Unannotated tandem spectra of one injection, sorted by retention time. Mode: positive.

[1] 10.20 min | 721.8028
# m/z (Th)|INTENSITY
721.8033|1.000
719.4600|0.038
719.1984|0.025
708.1777|0.023
679.4431|0.024
673.7681|0.022
673.4412|0.054
673.0964|0.081
672.7713|0.027
637.3917|0.025
547.3407|0.026
490.2910|0.024
477.2929|0.022
463.2790|0.022
446.2738|0.022
431.2734|0.026
419.2538|0.022
417.2538|0.037
410.2548|0.022
402.7491|0.022
373.2188|0.023
117.0882|0.023

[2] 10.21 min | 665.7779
# m/z (Th)|INTENSITY
663.7611|0.393
609.7401|0.411
562.3484|0.346
525.3367|0.342
504.3099|0.578
476.2960|0.348
475.2932|0.384
467.2960|0.400
447.2833|0.764
438.2750|0.540
417.7508|0.405
417.2527|1.000
409.2644|0.337
405.2356|0.643
389.2444|0.528
388.2378|0.568
380.2326|0.458
347.1994|0.369
313.1943|0.458
175.1322|0.506
133.0840|0.598
117.0879|0.346

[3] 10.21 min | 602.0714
# m/z (Th)|INTENSITY
563.3580|0.412
553.3497|0.345
525.8419|0.327
525.3416|0.347
505.3221|0.693
496.3170|0.491
467.2973|0.475
448.2897|0.337
447.2852|1.000
438.7827|0.366
438.2814|0.665
409.7590|0.372
409.2580|0.820
389.2411|0.693
380.7437|0.281
380.2391|0.471
371.2310|0.661
351.2127|0.364
342.2076|0.305
331.2049|0.265
157.1010|0.307
117.0875|0.626

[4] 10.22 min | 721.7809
# m/z (Th)|INTENSITY
721.7814|1.000
719.4514|0.013
719.1854|0.014
685.9196|0.012
673.4174|0.026
673.0773|0.016
665.4089|0.012
563.3516|0.013
496.2999|0.014
482.7876|0.012
475.7709|0.013
475.2777|0.017
452.2664|0.013
446.2599|0.014
424.2423|0.015
419.2334|0.017
373.2231|0.013
273.1692|0.012
233.1590|0.015
175.1243|0.020
133.0763|0.015
99.0743|0.013

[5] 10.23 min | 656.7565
# m/z (Th)|INTENSITY
621.3844|0.626
610.0430|0.588
593.3554|0.621
563.3477|0.745
505.3076|0.563
453.2661|0.808
447.2695|0.577
438.2660|0.647
424.2468|0.647
419.2422|0.713
409.2458|1.000
395.2265|0.518
389.2297|0.566
380.2229|0.856
371.2156|0.715
366.2155|0.572
361.1982|0.504
322.1825|0.585
255.1458|0.563
117.0864|0.759
115.0690|0.539
99.0738|0.501

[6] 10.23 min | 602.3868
# m/z (Th)|INTENSITY
526.3149|0.391
505.3073|0.352
496.2968|0.359
474.2749|0.335
467.2795|0.529
458.7757|0.345
447.2690|1.000
446.2693|0.291
438.7608|0.900
438.2618|0.537
437.2602|0.335
429.2611|0.294
409.7482|0.345
409.2449|0.306
400.2394|0.413
389.2304|0.675
380.2279|0.837
371.2184|0.354
351.2053|0.350
313.1863|0.439
117.0838|0.381
115.0670|0.342

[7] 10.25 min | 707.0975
# m/z (Th)|INTENSITY
707.0980|1.000
675.3959|0.023
675.1456|0.026
674.8924|0.020
659.0740|0.027
658.7383|0.028
658.3964|0.040
641.8942|0.024
619.3636|0.026
526.3027|0.020
489.2888|0.023
482.2829|0.032
453.2647|0.024
447.2588|0.030
431.7523|0.020
424.2448|0.049
419.2351|0.028
402.2290|0.024
381.2144|0.020
352.1899|0.022
175.1223|0.033
117.0823|0.020

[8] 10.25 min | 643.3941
# m/z (Th)|INTENSITY
643.3922|1.000
627.3767|0.021
621.3849|0.033
563.3385|0.031
505.3044|0.032
467.2740|0.024
460.2577|0.021
447.2676|0.026
433.2460|0.035
431.2531|0.025
389.2285|0.021
380.2206|0.034
375.2141|0.021
371.2131|0.021
351.2002|0.023
322.1842|0.022
186.1157|0.023
159.1264|0.023
157.1154|0.021
117.0826|0.038
108.0816|0.027
87.0378|0.022

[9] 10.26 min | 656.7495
# m/z (Th)|INTENSITY
569.3328|0.575
563.3463|0.562
467.2785|0.677
458.2731|0.531
454.2674|0.578
453.2610|1.000
447.2651|0.938
438.2581|0.500
424.2440|0.895
402.2332|0.528
395.7311|0.466
395.2292|0.481
390.2261|0.531
389.2311|0.546
380.2225|0.633
371.2146|0.503
361.1941|0.683
351.2028|0.590
331.1857|0.609
233.1593|0.562
186.1099|0.512
117.0833|0.571

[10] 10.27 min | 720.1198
# m/z (Th)|INTENSITY
717.4324|0.458
717.0997|1.000
716.7625|0.809
716.4286|0.936
673.4039|0.411
673.0721|0.456
667.3820|0.396
621.3805|0.596
519.3038|0.396
468.7766|0.504
461.2559|0.653
447.2625|0.489
446.2562|0.416
438.7646|0.400
438.2556|0.524
432.2443|0.400
429.2527|0.393
409.2365|0.702
389.2281|0.705
233.1583|0.371
117.0835|0.656
115.0676|0.375

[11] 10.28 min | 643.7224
# m/z (Th)|INTENSITY
643.7221|1.000
642.1202|0.026
641.8763|0.020
563.3391|0.016
549.3262|0.020
518.8042|0.016
505.2966|0.013
467.2717|0.016
460.2770|0.017
447.2613|0.017
445.2375|0.015
438.2508|0.025
433.2469|0.021
429.2487|0.014
389.2215|0.015
380.2161|0.019
375.2105|0.017
371.2063|0.019
313.1704|0.013
291.1914|0.017
186.1117|0.018
117.0816|0.021

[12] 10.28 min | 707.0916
# m/z (Th)|INTENSITY
707.0924|1.000
674.9034|0.015
658.7385|0.017
658.3911|0.014
593.3482|0.013
563.3355|0.018
554.3248|0.013
497.2851|0.021
496.7979|0.024
468.2643|0.018
467.2674|0.014
439.2476|0.018
424.2286|0.015
417.2365|0.017
409.2419|0.015
405.2117|0.015
381.2090|0.014
380.2174|0.014
322.1891|0.016
255.1402|0.013
233.1579|0.015
117.0839|0.014

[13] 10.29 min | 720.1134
# m/z (Th)|INTENSITY
717.4289|0.355
717.0915|0.617
716.7549|1.000
716.4222|0.591
621.3737|0.389
577.3303|0.344
519.2941|0.414
490.2693|0.444
468.2696|0.401
467.2753|0.435
461.7746|0.310
461.2562|0.391
447.2626|0.393
438.7614|0.381
433.2436|0.310
409.2360|0.399
403.2224|0.507
389.2207|0.675
377.1844|0.301
374.2058|0.370
157.0905|0.383
117.0821|0.541

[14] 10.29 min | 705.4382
# m/z (Th)|INTENSITY
702.4133|0.634
702.0896|0.662
701.7440|0.626
679.4083|0.564
675.1277|0.509
658.7333|0.649
658.3954|0.486
658.0630|1.000
505.2988|0.511
497.2826|0.722
489.2816|0.589
482.2778|0.772
449.2379|0.504
447.2570|0.582
446.2449|0.501
439.2482|0.667
438.2489|0.494
410.2295|0.704
402.2320|0.586
391.2058|0.594
389.2233|0.529
380.2124|0.511

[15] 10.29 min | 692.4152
# m/z (Th)|INTENSITY
692.4164|1.000
689.7291|0.024
686.7559|0.021
675.3971|0.022
674.8782|0.023
672.7262|0.024
644.3959|0.044
643.7276|0.025
643.3923|0.021
563.3304|0.026
505.3010|0.024
503.2866|0.024
502.2882|0.021
475.2791|0.028
460.2574|0.030
446.2593|0.032
438.2583|0.022
433.2436|0.022
389.2203|0.022
313.1702|0.023
115.0668|0.022
89.0534|0.029

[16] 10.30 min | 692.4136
# m/z (Th)|INTENSITY
692.4128|1.000
679.3959|0.018
674.8976|0.022
673.3947|0.015
651.3745|0.016
644.3848|0.021
644.0511|0.028
643.7139|0.028
643.3858|0.025
621.3719|0.021
607.3672|0.015
563.3344|0.023
562.3342|0.017
521.2903|0.020
505.2992|0.015
467.2690|0.016
447.2628|0.014
419.2303|0.016
389.2195|0.014
313.1739|0.015
302.1808|0.015
117.0818|0.030

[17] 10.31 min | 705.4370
# m/z (Th)|INTENSITY
702.7474|0.390
702.4128|0.623
702.0775|0.677
701.7440|0.585
701.4123|0.379
679.4128|0.478
658.3942|0.390
563.3304|0.388
505.2980|0.549
497.2791|0.878
468.2614|0.507
467.2738|0.407
447.2576|1.000
439.2423|0.447
433.2462|0.530
417.2385|0.472
409.2352|0.421
402.7290|0.386
389.2220|0.367
380.2181|0.541
351.1993|0.384
175.1190|0.598

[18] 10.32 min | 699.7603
# m/z (Th)|INTENSITY
697.7380|0.565
679.4025|0.607
658.0382|0.575
643.3794|0.677
612.3552|0.578
526.2941|0.594
505.2951|0.799
497.2810|0.623
496.2992|0.814
468.2615|0.731
447.2513|0.598
439.7447|0.729
438.2562|0.872
410.2244|0.741
409.7360|0.604
409.2330|1.000
391.1956|0.629
389.2221|0.594
274.1538|0.575
186.1093|0.661
177.1013|0.690
117.0814|0.914

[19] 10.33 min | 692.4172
# m/z (Th)|INTENSITY
692.4161|1.000
679.4085|0.014
653.1201|0.011
643.7200|0.020
563.3356|0.019
562.3202|0.011
533.8146|0.011
505.2951|0.016
496.2887|0.020
482.2809|0.018
447.2595|0.011
446.7448|0.012
446.2532|0.014
438.2515|0.017
417.2335|0.014
405.2109|0.011
389.2210|0.017
371.2202|0.012
175.1185|0.019
157.1098|0.011
133.0750|0.012
117.0826|0.014

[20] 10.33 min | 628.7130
# m/z (Th)|INTENSITY
628.7120|1.000
623.3799|0.012
621.3751|0.022
564.3288|0.011
563.3330|0.019
505.3007|0.025
496.8012|0.013
496.2896|0.014
487.2863|0.015
467.2723|0.033
447.2616|0.043
438.7524|0.018
438.2520|0.018
409.7377|0.018
409.2370|0.031
389.2224|0.030
380.2173|0.026
331.1848|0.014
313.1747|0.023
291.1931|0.013
233.1615|0.011
175.1209|0.012

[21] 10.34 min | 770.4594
# m/z (Th)|INTENSITY
770.4590|1.000
768.4515|0.031
723.1064|0.022
722.4652|0.023
722.4247|0.039
722.1013|0.062
721.7665|0.041
721.4282|0.059
692.0858|0.030
534.3075|0.025
490.2715|0.027
447.2423|0.036
435.2205|0.024
432.2299|0.025
418.2254|0.033
407.1972|0.028
380.2020|0.023
360.1811|0.024
359.2019|0.034
233.1571|0.026
115.0650|0.022
99.0708|0.027

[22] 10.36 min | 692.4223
# m/z (Th)|INTENSITY
692.4221|1.000
679.4157|0.011
621.3857|0.017
579.3361|0.010
563.3375|0.014
505.2986|0.019
504.2935|0.012
496.3006|0.013
475.7776|0.012
447.2676|0.016
446.7574|0.010
446.2554|0.017
438.7614|0.012
438.2571|0.010
417.7369|0.017
417.2358|0.012
409.2373|0.010
389.2228|0.018
388.7162|0.012
331.1848|0.015
313.1741|0.011
175.1237|0.010

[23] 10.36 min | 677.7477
# m/z (Th)|INTENSITY
677.7463|1.000
675.6552|0.033
675.4008|0.025
674.9017|0.019
672.4270|0.018
658.7321|0.019
629.0445|0.039
628.7166|0.023
535.3118|0.028
505.2948|0.025
467.7813|0.020
460.2669|0.023
453.2639|0.019
447.2586|0.023
438.7619|0.018
409.2438|0.022
389.2296|0.027
361.1899|0.022
331.1915|0.018
313.1768|0.029
186.1118|0.025
117.0828|0.029

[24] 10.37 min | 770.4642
# m/z (Th)|INTENSITY
770.4653|1.000
737.4435|0.021
722.1107|0.040
721.7781|0.032
721.4408|0.021
706.7753|0.023
693.0959|0.028
692.4176|0.022
692.0795|0.021
677.7512|0.026
554.8423|0.021
534.2922|0.030
505.2905|0.023
504.7898|0.023
453.2549|0.021
408.7254|0.020
389.2293|0.023
388.2041|0.025
344.1974|0.026
191.1163|0.025
175.1198|0.021
115.0660|0.037

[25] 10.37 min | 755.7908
# m/z (Th)|INTENSITY
755.7910|1.000
722.4174|0.025
707.7681|0.018
707.4351|0.058
707.0948|0.066
706.7681|0.036
692.4181|0.026
563.3347|0.023
540.3177|0.029
511.7993|0.020
505.3042|0.020
497.2864|0.029
475.2744|0.019
454.2617|0.018
446.2500|0.020
429.2520|0.026
409.2523|0.020
389.2292|0.025
305.1399|0.020
133.0783|0.021
117.0822|0.026
115.0674|0.018

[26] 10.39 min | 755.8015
# m/z (Th)|INTENSITY
755.8027|1.000
737.4711|0.017
709.0887|0.016
707.1044|0.036
706.7647|0.015
621.3904|0.023
599.8497|0.018
555.8256|0.015
519.3019|0.019
511.2978|0.014
505.3123|0.018
490.2827|0.016
475.2824|0.014
438.2594|0.014
419.2372|0.017
417.7534|0.017
402.2469|0.015
381.2171|0.016
345.1850|0.014
338.6795|0.017
202.1018|0.014
115.0688|0.015

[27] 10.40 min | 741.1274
# m/z (Th)|INTENSITY
741.1263|1.000
738.4741|0.020
738.4172|0.021
738.1387|0.030
700.4146|0.020
695.4091|0.030
693.0879|0.028
692.7668|0.059
692.4264|0.073
692.0900|0.045
549.3287|0.022
535.3283|0.027
490.2859|0.022
461.2693|0.030
446.7613|0.021
432.2511|0.020
424.2519|0.022
417.2497|0.023
366.7186|0.021
352.1938|0.030
315.1647|0.022
177.1017|0.022

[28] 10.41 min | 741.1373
# m/z (Th)|INTENSITY
741.1384|1.000
738.4841|0.016
693.1111|0.022
692.7814|0.035
692.4402|0.042
692.1088|0.027
607.3705|0.017
606.8760|0.017
511.8128|0.015
489.8028|0.015
461.2665|0.015
460.7890|0.017
435.2517|0.016
432.7538|0.017
419.2436|0.017
395.7361|0.015
395.2319|0.020
380.2359|0.016
374.2111|0.021
373.7274|0.015
186.1165|0.015
117.0877|0.017

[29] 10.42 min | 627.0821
# m/z (Th)|INTENSITY
624.3561|0.414
621.3912|0.796
603.3859|0.374
564.3608|0.368
563.3541|0.842
505.3129|0.670
496.3117|0.353
467.7898|0.506
467.2903|0.454
448.2813|0.387
447.2759|1.000
439.2729|0.441
438.7771|0.594
438.2657|0.305
390.2413|0.435
389.2367|0.689
380.2325|0.376
371.2255|0.433
330.1888|0.284
186.1187|0.334
175.1243|0.294
117.0868|0.435

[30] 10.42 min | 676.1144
# m/z (Th)|INTENSITY
651.4017|0.592
629.0685|0.658
628.7371|1.000
621.3990|0.574
593.3617|0.671
511.3160|0.463
482.2968|0.718
477.2856|0.953
467.7883|0.532
467.2874|0.594
453.7824|0.723
447.2757|0.621
438.7699|0.485
438.2684|0.498
424.7558|0.542
424.2541|0.743
419.2458|0.824
395.2332|0.631
389.2329|0.715
313.1856|0.470
117.0852|0.940
99.0768|0.468

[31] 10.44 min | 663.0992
# m/z (Th)|INTENSITY
663.0999|1.000
661.4274|0.021
631.1470|0.021
621.3991|0.027
563.3644|0.026
554.3625|0.018
547.3474|0.021
505.3173|0.027
496.3288|0.019
467.7987|0.019
460.8010|0.019
460.2855|0.031
447.2788|0.035
438.2735|0.019
433.2642|0.027
402.2442|0.025
371.2292|0.019
291.2063|0.022
233.1696|0.018
175.1281|0.027
117.0881|0.024
108.0836|0.020

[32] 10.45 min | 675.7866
# m/z (Th)|INTENSITY
651.4106|0.536
629.0735|0.937
621.3986|0.484
535.3329|0.622
505.3217|0.764
482.3014|0.729
453.2808|0.714
447.2813|0.683
438.2769|0.554
424.7618|0.484
424.2570|0.487
419.2474|1.000
409.2501|0.529
395.2400|0.694
380.2354|0.446
373.2267|0.723
371.2266|0.401
366.7197|0.412
366.2204|0.480
175.1309|0.435
172.1041|0.417
117.0894|0.610

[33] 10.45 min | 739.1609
# m/z (Th)|INTENSITY
737.4765|0.857
737.1299|0.519
736.7935|0.773
736.4720|0.575
736.1442|0.888
735.8004|1.000
735.4584|0.583
693.1309|0.590
692.7878|0.603
692.4467|0.947
692.1145|0.443
621.4025|0.521
526.3311|0.567
482.2954|0.468
438.2780|0.430
433.2628|0.590
432.2577|0.509
408.2488|0.458
133.0817|0.460
117.0889|0.580
115.0723|0.435
99.0763|0.476

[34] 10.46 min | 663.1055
# m/z (Th)|INTENSITY
663.1050|1.000
621.4144|0.019
607.3907|0.017
596.3898|0.015
563.3740|0.013
561.3539|0.015
548.3365|0.013
547.3518|0.012
505.3291|0.013
496.3153|0.018
491.3113|0.017
489.3134|0.011
460.2940|0.018
447.2844|0.014
438.7823|0.014
433.2660|0.016
431.2748|0.013
409.2571|0.016
402.2541|0.013
389.2424|0.021
375.2297|0.016
373.2279|0.022

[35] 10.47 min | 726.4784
# m/z (Th)|INTENSITY
726.4779|1.000
679.4569|0.017
678.4407|0.015
678.1262|0.041
677.7807|0.038
677.4491|0.020
663.0971|0.012
651.4131|0.013
563.3702|0.014
526.3293|0.013
505.3291|0.017
482.3178|0.014
475.3003|0.012
468.2960|0.015
447.2800|0.016
439.2690|0.014
419.2592|0.012
391.2257|0.015
381.2311|0.016
172.1062|0.016
117.0882|0.018
115.0741|0.012

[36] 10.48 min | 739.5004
# m/z (Th)|INTENSITY
737.4860|0.663
737.2253|0.442
736.4838|0.807
736.1459|0.605
735.8098|1.000
693.4547|0.424
679.4505|0.526
613.3962|0.457
519.3239|0.571
505.3286|0.752
490.3011|0.437
468.2914|0.432
447.2824|0.725
438.2828|0.556
436.2499|0.499
432.7670|0.729
409.2607|0.412
403.2386|0.422
380.7390|0.412
380.2364|0.534
186.1166|0.432
117.0875|0.556

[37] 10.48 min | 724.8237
# m/z (Th)|INTENSITY
722.1380|0.339
721.8009|0.414
721.4731|0.400
679.1062|0.310
678.7811|0.412
678.4435|0.359
677.7772|1.000
677.4451|0.579
497.8090|0.337
447.2891|0.312
446.7806|0.306
446.2712|0.318
438.2723|0.371
419.2548|0.618
409.2572|0.335
381.2336|0.329
347.1956|0.406
313.1952|0.357
233.1727|0.312
117.0868|0.455
101.0919|0.392
99.0777|0.363

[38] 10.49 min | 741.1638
# m/z (Th)|INTENSITY
741.1640|1.000
687.4449|0.018
663.1119|0.023
606.8989|0.019
577.3683|0.017
548.3503|0.020
539.8470|0.019
490.3115|0.017
467.3043|0.022
461.7883|0.020
461.2900|0.019
447.2969|0.025
435.2520|0.023
432.2688|0.018
410.2549|0.019
409.2627|0.020
403.2502|0.018
380.7455|0.020
319.1709|0.020
255.1567|0.018
157.1185|0.020
99.0831|0.020

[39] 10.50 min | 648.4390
# m/z (Th)|INTENSITY
648.4382|1.000
645.9260|0.027
645.6914|0.024
628.7570|0.030
621.4132|0.047
563.3760|0.027
525.3423|0.049
506.3352|0.029
505.3299|0.026
467.3095|0.038
447.2928|0.046
438.7894|0.030
438.2828|0.032
409.7647|0.024
409.2624|0.046
390.2505|0.025
380.2464|0.059
351.2238|0.033
313.1986|0.035
175.1313|0.038
117.0905|0.043
115.0771|0.027

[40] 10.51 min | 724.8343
# m/z (Th)|INTENSITY
721.8124|0.736
721.4773|0.392
721.1451|1.000
681.4332|0.465
680.4476|0.382
679.4639|0.390
677.7866|0.689
677.4569|0.359
526.3384|0.463
507.3124|0.444
505.3353|0.394
447.2935|0.504
439.7718|0.496
439.2739|0.434
438.2842|0.523
391.2266|0.355
389.2495|0.365
381.2379|0.413
371.2453|0.400
351.2227|0.400
175.1312|0.471
117.0905|0.554

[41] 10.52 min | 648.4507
# m/z (Th)|INTENSITY
648.4507|1.000
645.4194|0.020
628.7723|0.017
622.4279|0.021
621.4338|0.030
563.3849|0.015
554.3703|0.023
505.3448|0.024
467.8094|0.016
467.3109|0.017
447.2970|0.042
438.7937|0.023
438.2905|0.017
437.2871|0.015
409.2731|0.015
408.7663|0.013
389.2571|0.022
380.2535|0.032
351.2274|0.019
331.2144|0.023
175.1379|0.013
117.0939|0.018

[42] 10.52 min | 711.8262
# m/z (Th)|INTENSITY
711.8254|1.000
710.2386|0.014
709.4871|0.013
696.4630|0.014
663.4550|0.025
663.1196|0.021
621.4221|0.014
533.3518|0.016
505.3438|0.018
504.3304|0.014
482.3204|0.015
467.3131|0.016
463.2970|0.014
447.3021|0.017
446.2879|0.018
417.2695|0.018
409.2775|0.015
389.2562|0.019
388.2473|0.019
373.2373|0.015
117.0934|0.016
115.0767|0.014

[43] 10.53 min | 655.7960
# m/z (Th)|INTENSITY
653.4348|0.334
621.4205|0.327
525.3690|0.330
518.3417|0.366
505.3357|0.410
496.3332|0.526
489.8329|0.362
489.3203|0.529
467.3115|0.586
460.3123|0.854
447.2984|1.000
433.2826|0.350
431.2856|0.643
409.7676|0.544
409.2774|0.520
402.7632|0.437
402.2631|0.559
393.2703|0.364
389.2536|0.588
380.2486|0.533
375.2386|0.840
373.2381|0.554

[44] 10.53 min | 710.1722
# m/z (Th)|INTENSITY
706.8047|0.367
696.4626|0.352
663.7957|0.439
663.4585|0.671
663.1223|0.726
662.7911|1.000
521.3428|0.325
505.3399|0.354
496.8373|0.348
482.3139|0.433
475.3120|0.490
447.2986|0.542
446.2915|0.346
431.2785|0.378
417.7680|0.319
409.2672|0.375
405.2577|0.357
389.2528|0.327
233.1765|0.342
157.1234|0.342
157.1016|0.344
117.0927|0.519

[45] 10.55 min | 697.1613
# m/z (Th)|INTENSITY
697.1619|1.000
678.4579|0.022
677.8492|0.031
677.4838|0.026
661.4697|0.023
649.1266|0.042
648.7903|0.053
648.4630|0.055
648.1262|0.026
563.3961|0.027
482.3277|0.024
466.3217|0.025
453.3123|0.023
438.2966|0.035
424.7776|0.029
424.2878|0.033
419.2764|0.040
395.2580|0.026
389.2608|0.031
371.2458|0.024
361.2288|0.030
331.2203|0.024

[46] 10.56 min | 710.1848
# m/z (Th)|INTENSITY
695.4738|0.438
679.4758|0.378
663.4719|0.677
663.1362|0.986
662.8057|1.000
621.4409|0.354
525.3672|0.418
505.3460|0.474
504.3426|0.450
475.3203|0.490
463.3006|0.431
445.2903|0.385
438.3004|0.417
429.3125|0.356
419.2734|0.413
417.7783|0.361
417.2816|0.354
409.2763|0.658
405.2610|0.616
388.2552|0.450
347.2190|0.434
117.0930|0.401

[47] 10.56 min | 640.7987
# m/z (Th)|INTENSITY
563.3931|0.379
506.3502|0.388
505.3492|0.587
496.3460|0.502
467.8189|0.509
467.3189|0.641
448.3140|0.600
447.3073|0.692
438.8035|0.418
438.3012|0.666
429.2969|0.327
409.7850|0.422
409.2791|0.479
389.2618|1.000
380.2572|0.687
351.2364|0.707
331.2216|0.427
313.2101|0.377
233.1828|0.390
186.1304|0.359
157.1246|0.294
117.0935|0.475

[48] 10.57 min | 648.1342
# m/z (Th)|INTENSITY
648.1333|1.000
646.4592|0.015
646.2081|0.013
645.9511|0.036
645.7004|0.030
645.4528|0.023
621.4464|0.019
563.4017|0.025
505.3554|0.019
496.3487|0.018
467.3239|0.024
447.3104|0.026
438.8058|0.019
438.3078|0.029
409.7840|0.015
409.2833|0.025
389.2666|0.026
380.2629|0.014
371.2597|0.017
351.2391|0.012
331.2210|0.015
313.2115|0.013

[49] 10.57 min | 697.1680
# m/z (Th)|INTENSITY
697.1677|1.000
679.4825|0.025
652.4590|0.014
649.4672|0.012
649.1256|0.017
648.8060|0.037
648.1227|0.015
621.4426|0.019
593.4149|0.012
563.3913|0.012
525.8734|0.013
482.8400|0.016
482.3317|0.013
467.3293|0.016
447.3102|0.022
429.3009|0.013
424.2906|0.017
419.2841|0.019
389.2667|0.024
331.2249|0.014
157.1284|0.016
115.0783|0.016

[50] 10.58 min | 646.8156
# m/z (Th)|INTENSITY
622.4423|0.365
621.4406|0.807
603.4325|0.374
583.4336|0.353
563.3959|0.792
561.3796|0.334
505.3551|1.000
496.8509|0.332
496.3467|0.520
487.3430|0.361
467.8260|0.374
467.3286|0.460
447.3102|0.996
438.8078|0.466
438.3065|0.771
409.2808|0.853
390.2728|0.358
389.2657|0.707
380.2607|0.397
371.2533|0.442
331.2212|0.418
175.1395|0.484

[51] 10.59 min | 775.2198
# m/z (Th)|INTENSITY
775.2198|1.000
773.4091|0.028
772.2960|0.030
737.5206|0.026
728.4833|0.030
727.5270|0.051
727.1910|0.026
726.8549|0.088
726.5148|0.052
726.1884|0.047
711.8482|0.042
697.1595|0.057
555.8729|0.029
519.3517|0.025
467.3383|0.029
461.3095|0.029
439.2912|0.026
425.2832|0.033
417.2919|0.029
381.2517|0.035
338.2065|0.029
233.1868|0.028

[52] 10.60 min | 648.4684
# m/z (Th)|INTENSITY
648.4688|1.000
646.2020|0.024
645.9539|0.030
645.6968|0.039
645.4482|0.024
621.4414|0.030
563.3978|0.012
505.3554|0.016
496.3517|0.020
495.3352|0.010
467.3271|0.021
447.3137|0.028
438.8072|0.010
438.3084|0.013
429.2971|0.011
409.7840|0.012
409.2837|0.014
389.2656|0.024
380.2612|0.022
371.2570|0.011
351.2370|0.019
117.0949|0.011

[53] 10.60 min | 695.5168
# m/z (Th)|INTENSITY
693.7371|0.200
693.4813|0.256
651.4571|0.236
648.8047|0.664
648.4669|1.000
648.1318|0.728
569.4010|0.237
512.3654|0.199
511.8563|0.223
511.3498|0.262
505.3538|0.365
477.3233|0.213
467.3262|0.425
453.3126|0.256
447.3100|0.417
424.7909|0.238
424.2898|0.244
419.2808|0.279
409.2857|0.209
395.7722|0.210
361.2357|0.204
117.0958|0.250

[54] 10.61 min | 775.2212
# m/z (Th)|INTENSITY
775.2203|1.000
772.5557|0.024
728.5079|0.029
726.8497|0.063
726.1888|0.049
696.8411|0.027
679.4943|0.039
663.1410|0.025
526.3560|0.024
489.3351|0.026
483.8253|0.030
467.3362|0.024
452.3049|0.024
447.3089|0.032
425.2777|0.042
419.2713|0.024
409.2851|0.034
397.2675|0.027
395.2678|0.023
303.1884|0.037
173.1046|0.033
115.0814|0.025

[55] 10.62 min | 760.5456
# m/z (Th)|INTENSITY
760.5460|1.000
756.5077|0.021
713.8234|0.022
712.8318|0.029
712.1759|0.074
711.8434|0.046
711.5041|0.065
696.8271|0.027
649.1429|0.021
648.1458|0.026
497.3474|0.035
490.3302|0.025
463.3117|0.020
461.3071|0.025
447.3127|0.022
419.2738|0.021
417.7811|0.022
417.2899|0.020
410.2644|0.023
405.2600|0.028
381.2479|0.029
157.1052|0.022

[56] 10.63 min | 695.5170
# m/z (Th)|INTENSITY
693.7379|0.327
693.2275|0.729
679.4816|0.384
648.4661|1.000
648.1368|0.766
621.4432|0.431
593.4088|0.385
553.3948|0.385
511.3590|0.302
505.3562|0.532
482.3330|0.470
453.3168|0.415
447.3133|0.614
438.3080|0.478
424.2906|0.433
419.2780|0.417
409.2837|0.307
389.2675|0.297
361.2381|0.521
186.1314|0.349
157.1286|0.324
117.0954|0.307

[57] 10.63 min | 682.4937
# m/z (Th)|INTENSITY
682.4943|1.000
679.4868|0.025
679.2241|0.033
665.4775|0.028
662.8242|0.025
621.4591|0.024
518.3782|0.037
505.3567|0.023
496.3619|0.030
491.3366|0.026
489.3379|0.028
447.3146|0.065
439.3038|0.025
438.3053|0.022
431.3005|0.031
409.2805|0.037
402.2730|0.027
389.2680|0.025
380.2594|0.034
351.2423|0.031
117.0937|0.039
108.0911|0.032

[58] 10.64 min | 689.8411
# m/z (Th)|INTENSITY
679.4838|0.484
648.8186|0.466
648.1387|0.675
525.8766|0.360
511.3493|0.389
489.3365|0.460
482.3341|0.860
477.3270|0.363
467.3260|0.722
453.3170|1.000
448.3251|0.434
447.3125|0.497
438.3101|0.563
424.2900|0.780
402.2778|0.381
395.2701|0.373
380.2616|0.363
371.2624|0.413
366.2450|0.439
361.2350|0.577
186.1320|0.357
117.0982|0.415

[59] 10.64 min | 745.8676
# m/z (Th)|INTENSITY
745.8707|1.000
743.5372|0.032
743.1994|0.035
742.8633|0.048
739.4481|0.034
726.5146|0.040
715.4791|0.034
704.9964|0.043
704.4836|0.041
704.2555|0.031
698.1628|0.064
697.8325|0.078
697.5021|0.178
697.1676|0.120
696.8335|0.091
563.4039|0.037
525.3778|0.029
511.3336|0.036
391.2409|0.028
387.2560|0.031
359.2392|0.039
101.1019|0.036

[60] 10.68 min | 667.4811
# m/z (Th)|INTENSITY
667.4818|1.000
648.7993|0.036
648.4698|0.068
648.1280|0.046
621.4384|0.031
554.3800|0.027
505.3550|0.045
496.8702|0.035
496.8432|0.040
467.8360|0.028
467.3318|0.038
447.3117|0.057
438.3067|0.036
389.2677|0.054
380.2576|0.031
379.2508|0.034
371.2525|0.026
351.2463|0.029
314.2122|0.040
313.2113|0.068
197.1190|0.029
117.0954|0.029

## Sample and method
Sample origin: Mus musculus
Instrument: maXis
Study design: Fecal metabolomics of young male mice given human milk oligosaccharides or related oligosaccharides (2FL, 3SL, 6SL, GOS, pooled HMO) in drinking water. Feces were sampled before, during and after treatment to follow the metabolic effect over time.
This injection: method: C18 reverse phase, positive ESI LC-MS/MS; material: feces; treatment stage: Pre-treatment; time: d1 before treatment; treatment: drinking water only (control)
